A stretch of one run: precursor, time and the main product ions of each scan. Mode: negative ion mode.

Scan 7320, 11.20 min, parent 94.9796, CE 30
76.9690=100 79.9564=2 94.9797=36

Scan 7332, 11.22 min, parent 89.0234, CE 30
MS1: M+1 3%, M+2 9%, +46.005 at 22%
60.9920=17 71.0128=2 87.0076=1 89.0233=100

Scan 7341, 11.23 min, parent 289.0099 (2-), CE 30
59.0127=34 71.0127=18 75.0076=12 78.9579=100 85.0284=65 95.0127=17 99.0076=13 111.0189=57
113.0234=90 158.9244=80 175.0238=15 192.9605=12 198.9533=18 272.9568=20 305.0172=21 323.0280=36
384.9841=24 402.9945=83

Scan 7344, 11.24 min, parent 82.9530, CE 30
66.9582=4 82.9531=100

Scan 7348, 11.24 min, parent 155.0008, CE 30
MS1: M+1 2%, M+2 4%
59.0127=100 136.9357=2

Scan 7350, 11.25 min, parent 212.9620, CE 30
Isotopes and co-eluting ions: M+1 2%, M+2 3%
78.9580=100 212.9621=53

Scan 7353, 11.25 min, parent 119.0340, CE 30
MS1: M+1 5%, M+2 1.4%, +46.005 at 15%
53.5606=63 54.7067=59 55.3722=68 59.2070=58 77.5100=70 79.9563=100 80.5487=74 93.0985=64
93.8404=60 107.5877=62 114.6105=75

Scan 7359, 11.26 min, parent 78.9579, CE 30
78.9126=1 78.9178=1 78.9580=100 79.0018=1 79.0048=1

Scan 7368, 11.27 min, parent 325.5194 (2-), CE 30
78.9579=62 96.9685=9 134.0462=100 158.9245=19 174.9794=14 175.9573=21 211.0007=20 225.0166=5
243.0272=22 254.9463=7 257.9922=17 272.9569=16 290.9678=4 304.9832=23 322.9934=6 346.0548=3
352.9233=3 516.9911=3

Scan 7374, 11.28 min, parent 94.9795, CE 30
76.9689=100 79.9563=2 94.9796=38

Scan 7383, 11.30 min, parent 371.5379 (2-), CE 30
78.9579=70 96.9686=9 134.0462=100 150.9793=5 158.9245=25 174.9794=15 175.9573=27 176.9351=6
211.0008=28 254.9463=8 272.9569=16 290.9675=7 304.0108=26 317.0541=4 335.0648=33 346.0550=4
352.9232=5 397.0205=19

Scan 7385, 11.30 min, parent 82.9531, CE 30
66.9581=4 82.9531=100

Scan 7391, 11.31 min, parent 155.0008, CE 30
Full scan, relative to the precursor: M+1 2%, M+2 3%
59.0127=100

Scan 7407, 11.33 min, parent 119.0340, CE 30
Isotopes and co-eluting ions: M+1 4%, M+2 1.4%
54.8381=83 57.1388=93 67.0368=76 77.5690=74 79.9699=100 94.0286=93

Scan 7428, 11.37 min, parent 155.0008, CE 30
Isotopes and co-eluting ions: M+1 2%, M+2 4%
59.0127=100 136.9358=3

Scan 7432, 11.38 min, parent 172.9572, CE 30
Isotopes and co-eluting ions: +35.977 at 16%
154.9465=100 172.9572=14

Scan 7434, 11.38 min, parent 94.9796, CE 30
76.9689=100 94.9796=29

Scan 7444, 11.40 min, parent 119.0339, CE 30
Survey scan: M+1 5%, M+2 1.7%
51.9050=49 53.7952=50 60.2390=50 61.2982=47 64.4439=52 75.6752=53 78.4314=50 79.8378=47
83.3596=47 94.0288=100 102.7010=57

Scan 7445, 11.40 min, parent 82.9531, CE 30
66.9581=4 81.0334=1 82.9530=100

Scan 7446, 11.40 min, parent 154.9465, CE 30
59.0127=100 136.9358=3 154.9465=28

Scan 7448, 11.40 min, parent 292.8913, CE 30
232.9243=18 274.8807=100 292.8912=25

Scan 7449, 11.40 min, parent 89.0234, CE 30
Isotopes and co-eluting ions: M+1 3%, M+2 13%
60.9920=1 65.0331=1 65.9150=1 71.0128=2 71.9505=1 79.0425=1 87.0077=2 89.0233=100

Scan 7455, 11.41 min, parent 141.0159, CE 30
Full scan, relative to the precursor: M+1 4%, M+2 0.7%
59.0127=100 71.7744=5 100.4290=5 105.6097=5 114.3482=5 129.9030=5

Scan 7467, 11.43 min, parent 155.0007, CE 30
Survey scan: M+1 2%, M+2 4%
59.0127=100 136.9358=3

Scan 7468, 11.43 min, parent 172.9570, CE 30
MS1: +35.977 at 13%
154.9465=100 172.9571=13

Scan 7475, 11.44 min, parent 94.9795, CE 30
76.9689=100 94.9795=28

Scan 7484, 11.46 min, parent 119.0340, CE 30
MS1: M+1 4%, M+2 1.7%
66.3305=46 69.0468=58 94.0288=100 103.3231=47 107.2715=50

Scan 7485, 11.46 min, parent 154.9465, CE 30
58.9834=2 59.0127=100 136.9358=3 154.9465=28

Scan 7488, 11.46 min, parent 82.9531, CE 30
66.9582=4 81.0335=1 82.9531=100

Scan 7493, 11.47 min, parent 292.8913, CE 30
232.9243=18 274.8807=100 292.8913=25

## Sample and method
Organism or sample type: Mus musculus
MS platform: Thermo Q Exactive HF-X Orbitrap
Extract: acetonitrile/methanol/water 4/4/2
Method: HILIC negative mode
Genotype: hepatic Pptc7 knockout
Treatment: fasting 18 h
Material: Liver
Study: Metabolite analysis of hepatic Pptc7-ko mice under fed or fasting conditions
